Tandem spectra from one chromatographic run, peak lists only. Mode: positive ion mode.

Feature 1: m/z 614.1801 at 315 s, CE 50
83.0336	44
466.1067	53
480.1245	80
481.1330	146
495.1470	441
496.1538	818
555.1668	847
614.1799	999

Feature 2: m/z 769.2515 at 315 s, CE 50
102.9556	665
108.1026	631
133.1317	652
594.1754	999
616.9540	862

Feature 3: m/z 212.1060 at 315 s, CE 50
58.0652	999
168.0696	523
208.9973	366

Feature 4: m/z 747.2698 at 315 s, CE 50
106.8854	25
195.9056	25
275.7129	24
468.1029	47
482.1160	35
483.1291	123
497.1414	329
498.1497	462
543.1504	29
557.0787	16
557.1628	648
616.1758	999
657.2072	34

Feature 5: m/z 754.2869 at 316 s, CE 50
227.1085	303
318.0569	332
446.9378	291
498.1502	344
557.1664	974
616.1770	999
650.3230	310

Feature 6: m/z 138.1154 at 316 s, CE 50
55.8966	154
91.1066	999
92.1102	444

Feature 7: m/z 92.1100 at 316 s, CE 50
44.0488	192
46.0643	427
47.0533	999
74.0865	186
92.1104	720

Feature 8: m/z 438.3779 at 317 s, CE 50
89.0598	999
107.9226	457
128.0877	448
317.6600	454

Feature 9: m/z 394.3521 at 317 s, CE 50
60.0139	687
73.0209	619
202.8061	703
394.3467	999

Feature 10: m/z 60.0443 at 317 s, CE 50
42.0337	15
43.0178	365
60.0443	999

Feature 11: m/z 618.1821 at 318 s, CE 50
288.9969	183
297.8745	170
500.1491	298
501.1432	999
560.1574	699

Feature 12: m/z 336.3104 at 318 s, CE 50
107.0062	999
192.0686	876

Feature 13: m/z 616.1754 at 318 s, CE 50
454.0833	7
455.0955	6
467.0926	20
468.1035	53
469.1110	11
470.1199	12
471.1268	13
481.1111	25
482.1182	65
483.1257	116
484.1338	11
495.1295	9
496.1324	25
497.1418	378
498.1496	638
542.1436	8
543.1475	14
557.1627	632
616.1757	999

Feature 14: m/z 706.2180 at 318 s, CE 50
217.0726	406
380.9375	386
432.1217	427
498.1531	795
557.1608	954
616.1738	999

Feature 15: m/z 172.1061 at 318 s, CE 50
58.0650	306
67.0542	308
123.1210	136
126.1010	999

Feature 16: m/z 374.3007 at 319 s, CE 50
68.4011	814
73.5550	815
74.1300	686
93.8498	874
122.5475	752
139.3982	999
302.4982	866

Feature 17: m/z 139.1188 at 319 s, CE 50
44.0487	18
47.0531	110
74.0866	103
92.1101	999
121.0400	20
121.1596	11
139.1221	120

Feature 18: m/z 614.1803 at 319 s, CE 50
182.9471	59
466.1016	65
480.1218	77
481.1282	90
495.1462	403
496.1534	611
555.1664	667
614.1811	999

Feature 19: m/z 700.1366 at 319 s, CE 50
86.0529	844
92.8153	999
94.7361	883
240.9635	916
314.4922	948
647.8910	998

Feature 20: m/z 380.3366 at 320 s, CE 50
128.7667	999
247.3929	968

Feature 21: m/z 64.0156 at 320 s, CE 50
62.2603	842
64.0179	999

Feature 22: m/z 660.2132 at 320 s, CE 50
94.9897	204
148.9364	197
181.7997	202
193.0295	266
468.7881	222
498.1497	689
557.1633	722
616.1786	999

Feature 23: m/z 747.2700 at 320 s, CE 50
79.9388	52
82.1130	51
86.0386	54
185.0349	51
483.1271	115
497.1409	342
498.1510	707
557.1638	778
616.1748	999

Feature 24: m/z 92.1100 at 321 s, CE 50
44.0486	318
47.0532	792
74.0867	588
92.1099	999

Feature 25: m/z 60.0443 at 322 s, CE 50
42.0338	14
43.0178	357
60.0443	999

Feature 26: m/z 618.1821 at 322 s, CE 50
249.8206	127
380.4368	141
499.1520	172
500.1454	268
501.1396	999
560.1589	539

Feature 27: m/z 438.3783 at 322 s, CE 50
91.0562	899
99.0975	999
102.8519	876
133.0857	846
147.8420	897
210.0857	870

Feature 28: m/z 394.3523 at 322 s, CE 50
51.2829	670
53.9066	852
87.8438	689
394.3507	999

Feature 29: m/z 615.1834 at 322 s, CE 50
197.1525	171
467.7903	218
482.1298	200
495.1423	191
496.1546	474
497.1614	953
556.1709	635
615.1823	999

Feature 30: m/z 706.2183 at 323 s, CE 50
86.5747	382
161.7287	329
174.6910	401
202.7086	419
498.1481	467
557.1637	999
616.1779	915

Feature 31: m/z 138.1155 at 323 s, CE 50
45.0517	158
57.0862	155
91.1069	999
91.1132	295
92.1104	592

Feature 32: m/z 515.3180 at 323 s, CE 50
72.0809	999
78.7839	356
79.0642	339
85.2641	351
107.7355	318
108.5558	380
191.2687	327
426.4907	317

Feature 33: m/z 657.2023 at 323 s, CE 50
105.2554	987
128.5324	808
133.8515	829
166.7387	999
249.6554	801
265.5459	860
395.4422	936
525.2807	903

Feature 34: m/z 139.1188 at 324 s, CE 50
44.0485	28
47.0532	92
74.0866	150
92.1101	999
121.0397	10
139.1221	59

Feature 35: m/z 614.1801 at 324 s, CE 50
69.0172	70
290.9643	76
327.2647	74
480.1282	118
481.1292	113
495.1468	560
496.1541	903
532.7147	76
555.1664	752
614.1786	999

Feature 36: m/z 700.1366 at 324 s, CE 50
120.7027	858
182.0562	982
189.2844	999
198.7232	882

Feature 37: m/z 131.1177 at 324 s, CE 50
44.0495	64
69.0701	165
86.0964	999
88.0758	61
131.1181	321

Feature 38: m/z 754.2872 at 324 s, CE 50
121.9992	310
264.2160	269
290.2538	274
427.3381	280
497.1408	354
498.1536	714
557.1573	669
616.1763	999

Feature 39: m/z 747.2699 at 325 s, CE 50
215.1981	23
280.8117	23
482.1178	31
483.1275	83
496.1469	23
497.1411	302
498.1497	441
557.1630	545
616.1768	999

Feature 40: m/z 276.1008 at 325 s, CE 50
50.5365	202
60.3998	204
93.0446	206
100.8652	179
152.5977	197
200.0846	999

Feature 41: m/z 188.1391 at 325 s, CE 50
46.5861	999
53.3226	910
55.8459	873

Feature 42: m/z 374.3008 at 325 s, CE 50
61.2543	846
286.9659	892
306.2107	907
319.3718	999

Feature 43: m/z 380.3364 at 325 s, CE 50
57.3433	827
65.0266	916
70.3139	846
94.5245	999
99.8179	922
198.1789	872

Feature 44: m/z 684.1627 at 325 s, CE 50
130.9577	917
177.8777	758
182.9059	892
330.3503	999
589.6577	898

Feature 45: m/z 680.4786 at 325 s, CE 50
147.0158	977
188.0439	986
317.8311	994
453.1251	899
588.9028	999

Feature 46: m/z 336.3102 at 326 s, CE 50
56.1057	856
62.4875	776
65.9565	825
78.3543	999
86.8539	847
156.1913	824
161.4726	739
298.3330	853

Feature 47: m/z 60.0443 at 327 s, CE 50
42.0338	15
43.0178	390
60.0444	999

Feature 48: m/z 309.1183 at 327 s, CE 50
59.0488	404
71.5923	219
83.3650	195
94.8004	240
122.0710	999
207.7097	231

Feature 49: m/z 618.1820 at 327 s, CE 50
198.0032	113
204.7796	110
294.1961	113
490.4679	110
500.1459	288
501.1372	999
560.1580	683

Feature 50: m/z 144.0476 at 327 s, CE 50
58.0651	999
84.0807	713
102.0549	118

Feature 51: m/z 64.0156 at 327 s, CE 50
55.0439	999

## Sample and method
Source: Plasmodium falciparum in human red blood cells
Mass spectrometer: Thermo Orbitrap Exploris 240
Dose: 41 µM
Health: infected
Strain: PfD7-GFP
Material: red blood cells
Time: 8 h
Sample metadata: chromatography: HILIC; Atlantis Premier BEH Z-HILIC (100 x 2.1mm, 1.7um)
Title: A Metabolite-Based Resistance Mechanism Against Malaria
